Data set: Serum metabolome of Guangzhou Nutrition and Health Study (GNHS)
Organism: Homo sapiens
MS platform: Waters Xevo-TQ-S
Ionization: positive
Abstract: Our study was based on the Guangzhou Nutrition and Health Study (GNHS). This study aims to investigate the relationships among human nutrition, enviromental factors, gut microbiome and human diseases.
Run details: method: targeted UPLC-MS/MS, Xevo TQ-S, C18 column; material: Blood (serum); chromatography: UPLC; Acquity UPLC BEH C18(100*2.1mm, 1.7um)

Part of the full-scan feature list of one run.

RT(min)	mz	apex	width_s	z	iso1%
7.08	323.000	1.8e3	1	-	-
7.18	423.300	2.4e4	2	-	-
7.26	323.000	3.0e4	2	-	-
7.41	323.000	8.7e3	2	-	-
7.41	286.000	5.2e3	2	-	-
7.43	423.300	1.8e4	3	-	-
7.52	423.300	6.5e3	2	-	-
7.57	426.300	2.7e4	3	-	-
7.58	286.000	9.1e5	4	-	-
7.58	459.200	3.5e3	3	-	-
7.60	423.300	6.8e3	1	-	-
7.69	286.000	1.5e4	2	-	-
7.74	323.000	1.2e4	3	-	-
7.78	459.200	3.2e5	3	-	-
7.78	426.300	2.2e7	3	-	-
7.78	423.300	3.0e6	3	-	-
7.98	286.000	3.7e3	1	-	-
8.02	323.000	6.3e3	1	-	-
8.05	426.300	2.8e4	1	-	-
8.11	426.300	2.5e4	2	-	-
8.13	286.000	6.7e4	3	-	-
8.22	426.300	1.5e4	3	-	-
8.30	426.300	1.2e4	2	-	-
8.36	423.300	4.5e3	3	-	-
8.44	426.300	5.2e3	3	-	-
8.45	323.000	5.1e3	3	-	-
8.57	323.000	1.8e4	2	-	-
8.79	323.000	4.5e3	3	-	-
